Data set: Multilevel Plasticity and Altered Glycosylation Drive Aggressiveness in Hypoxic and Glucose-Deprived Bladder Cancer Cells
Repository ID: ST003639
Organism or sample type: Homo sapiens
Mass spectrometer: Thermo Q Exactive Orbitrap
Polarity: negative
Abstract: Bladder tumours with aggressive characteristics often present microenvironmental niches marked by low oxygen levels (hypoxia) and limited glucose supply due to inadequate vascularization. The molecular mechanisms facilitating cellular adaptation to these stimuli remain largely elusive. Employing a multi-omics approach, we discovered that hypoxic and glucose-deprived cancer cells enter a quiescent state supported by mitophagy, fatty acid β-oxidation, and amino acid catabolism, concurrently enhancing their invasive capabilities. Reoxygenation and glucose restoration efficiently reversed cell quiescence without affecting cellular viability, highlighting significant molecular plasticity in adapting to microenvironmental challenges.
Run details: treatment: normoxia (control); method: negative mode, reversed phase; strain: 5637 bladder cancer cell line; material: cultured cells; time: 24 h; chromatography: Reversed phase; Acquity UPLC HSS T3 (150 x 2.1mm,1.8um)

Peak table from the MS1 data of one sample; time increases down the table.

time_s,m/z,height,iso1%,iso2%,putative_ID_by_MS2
315,195.9059,1.3e6,-,-,
315,180.9187,1.2e6,-,-,
315,212.8848,1.0e6,-,-,
315,223.9122,8.5e5,-,-,
319,351.2189,9.8e5,22,-,
321,299.1985,1.8e6,15,-,
323,186.8975,6.7e5,-,-,
326,243.1607,6.5e5,10,-,
327,484.2692,8.7e7,23,4,
327,178.9775,9.3e6,-,-,
327,501.2598,5.9e6,22,4,
327,474.2408,4.9e6,22,31,
327,207.9187,3.1e6,-,-,
327,424.2483,2.7e6,20,-,
327,923.5418,2.6e6,48,12,
327,584.1947,2.2e6,27,5,
327,630.2007,2.1e6,23,6,
327,152.9780,2.0e6,-,-,
327,614.2280,2.0e6,25,6,
327,126.8802,1.9e6,-,-,
327,180.8994,1.8e6,-,-,
327,180.9731,1.5e6,-,-,
327,552.2573,1.4e6,26,-,
327,136.9091,1.3e6,-,-,
327,123.9012,1.3e6,-,-,
327,128.8773,1.2e6,-,-,
327,230.9564,9.1e5,-,-,
327,155.8965,8.7e5,-,-,
327,629.2041,6.5e5,-,-,
329,197.8898,6.3e6,-,-,
329,141.8674,3.0e6,3,55,
329,153.8994,2.6e6,-,-,
329,199.8868,2.2e6,-,-,
329,191.8550,1.6e6,-,-,
329,163.9284,1.3e6,-,-,
330,187.8609,1.6e7,-,-,
330,189.8580,1.0e7,-,-,
330,239.0601,1.3e6,-,-,
330,355.0298,1.0e6,21,-,
330,185.8655,1.0e6,-,-,
330,294.9830,9.5e5,-,-,
331,270.2083,8.2e5,18,-,
335,240.9027,9.2e5,-,-,
338,158.9781,2.7e6,-,-,
343,145.9411,1.4e6,-,-,
343,146.9608,1.1e6,-,-,
343,187.1339,7.0e5,-,-,
349,143.1071,8.6e5,-,-,
360,293.1769,1.2e6,18,-,
361,174.9558,1.5e7,-,-,
361,189.9314,1.8e6,4,-,
361,164.9269,1.8e6,-,-,
368,223.1013,6.5e5,10,-,
372,242.9439,6.6e5,-,-,
377,200.0120,7.0e5,-,-,
388,279.1611,6.6e5,-,-,
390,239.1294,2.4e6,14,-,
392,191.9461,3.1e6,-,-,
392,304.9153,1.4e6,-,-,
394,327.2300,6.8e5,19,-,
396,512.3010,1.3e6,23,-,
397,459.2042,2.2e6,27,5,
397,287.0823,2.1e6,14,-,
397,303.0546,1.7e6,12,-,
397,157.1229,1.5e6,9,-,
397,310.0161,6.5e5,-,-,
402,194.0822,3.0e6,9,-,
406,242.0828,4.2e6,15,-,
410,225.9269,7.4e5,-,-,
415,208.9366,7.5e5,-,-,
423,162.8387,4.6e6,-,-,
426,538.3169,1.4e6,26,-,
431,210.8674,1.1e6,-,-,
434,182.9884,4.9e6,-,-,C3HF6O2-
438,213.8833,1.3e6,-,-,
439,162.8386,5.6e6,-,-,
439,524.2799,9.1e5,30,-,
442,500.2800,1.3e6,27,-,
443,171.1387,9.3e5,8,-,
443,301.0979,7.7e5,-,-,
443,313.0796,6.9e5,-,-,
446,162.8387,5.5e6,-,-,
455,540.3326,2.0e6,28,5,
456,183.8481,8.9e5,-,-,
457,277.1453,1.2e6,19,-,C16H21O4-
459,158.9781,2.3e6,-,-,
459,170.8329,9.3e5,-,-,
465,452.2798,1.6e6,24,-,LPE 16:0; C21H44NO7P [M-H]-
468,160.8416,6.7e6,-,-,
468,162.8386,6.4e6,-,-,
471,540.3324,7.9e6,27,5,
471,557.3227,8.3e5,27,-,
473,478.2954,7.1e5,24,-,
475,239.0678,2.7e6,11,-,
476,132.8671,2.6e6,-,-,
476,134.8646,2.5e6,-,-,
476,158.9780,2.2e6,-,-,
476,164.8357,2.0e6,3,-,
476,136.8624,7.6e5,-,-,
477,566.3481,2.7e6,33,-,
485,188.8612,8.2e5,-,-,
487,478.2955,3.3e6,27,4,
488,436.2847,4.0e6,23,3,
488,233.1551,1.0e6,15,-,
491,566.3481,7.0e6,31,7,
491,583.3385,8.3e5,27,-,
495,250.1455,2.4e6,14,-,
501,747.5690,1.1e6,-,-,
505,186.8639,1.2e6,-,-,
507,182.9884,1.2e7,-,-,C3HF6O2-
513,146.9653,8.5e6,-,-,
524,182.9883,1.3e7,3,-,C3HF6O2-
526,130.9914,5.5e6,-,-,
526,228.9944,2.5e6,5,-,C4H3F6O4-
526,199.1703,1.6e6,12,-,
526,804.5792,1.2e6,47,15,
527,165.0404,7.1e5,-,-,
528,480.3112,7.5e5,29,-,
531,776.5479,7.0e5,-,-,
536,250.1455,5.0e6,14,-,
545,480.3111,3.7e6,25,4,
553,568.3639,1.1e6,33,7,
554,146.0102,1.7e6,-,-,C4H4NO5-
562,169.8337,1.2e6,-,-,
562,167.8363,9.3e5,-,-,
569,464.3160,1.7e6,25,4,
570,197.8079,2.0e6,-,-,
570,195.8109,1.6e6,-,-,
570,199.8049,9.5e5,-,-,
583,301.2182,3.9e6,21,-,
588,251.2022,8.1e5,16,-,
590,146.0102,2.2e6,-,-,
596,271.2287,3.1e6,19,2,
599,227.2019,2.7e6,16,-,
606,363.2108,8.1e5,24,33,
607,327.2339,2.9e7,24,3,
607,136.8910,5.7e6,-,-,
607,161.9131,1.2e6,-,-,
607,283.2440,8.7e5,24,-,
611,253.2179,3.6e6,16,1,
611,161.9131,1.3e6,-,-,
614,375.2764,9.1e5,-,-,
617,303.2338,2.3e7,22,2,
625,329.2496,8.3e6,24,3,
626,136.8910,7.0e6,-,-,
626,375.2763,1.8e6,21,-,
626,365.2474,9.9e5,22,32,
627,279.2337,3.1e6,20,-,
627,161.9131,1.8e6,-,-,
630,146.0101,5.7e6,-,-,
630,241.2177,6.4e5,15,-,
638,329.2495,1.1e6,20,-,
638,401.2920,7.3e5,24,-,
641,267.2337,7.5e5,18,-,
642,161.9131,2.0e6,-,-,
642,305.2495,1.4e6,21,-,
642,355.2653,1.1e6,23,-,
645,132.8671,1.8e6,-,-,
646,182.9883,4.5e6,-,-,C3HF6O2-
649,604.3658,6.8e5,37,-,
653,265.1486,3.7e7,13,4,
654,305.2494,2.8e6,22,-,
655,297.1537,4.8e6,19,5,
657,245.9848,3.4e6,4,-,
657,161.9130,3.0e6,-,-,
657,296.9823,9.1e5,6,-,
658,331.2652,1.7e6,24,-,
659,887.5189,2.5e6,51,43,
660,255.2335,9.1e6,18,-,
660,115.9198,6.1e6,1,3,
660,161.9131,4.6e6,-,-,
660,135.8940,3.3e6,6,-,
660,914.5381,9.1e5,48,19,
660,142.9232,7.4e5,-,-,
660,116.9201,7.4e5,8,-,
662,158.9749,3.1e6,-,-,
667,118.0038,2.9e6,-,-,
670,134.8939,2.9e7,-,-,
670,281.2493,2.0e7,20,2,
670,136.8910,9.9e6,-,-,
670,132.8994,1.5e6,-,-,
670,137.8910,1.0e6,7,-,
671,144.9911,4.1e6,3,-,
671,199.0584,1.7e6,-,-,
671,142.9232,9.2e5,-,-,
672,112.9847,1.6e7,-,-,
675,146.0101,2.0e7,-,-,C4H4NO5-
675,82.9530,1.0e6,-,-,
681,146.0101,2.2e7,-,-,
681,130.9915,2.2e6,-,-,
681,139.0063,2.0e6,-,-,
685,125.9280,7.2e6,-,-,
685,118.0039,4.4e6,-,-,
685,144.9911,4.2e6,-,-,
687,307.2652,8.1e5,-,-,
692,126.9282,1.1e6,-,-,
693,403.3077,1.2e6,25,-,
694,135.9702,2.0e6,2,5,
694,393.2790,1.7e6,24,31,
697,311.1696,1.4e7,19,4,
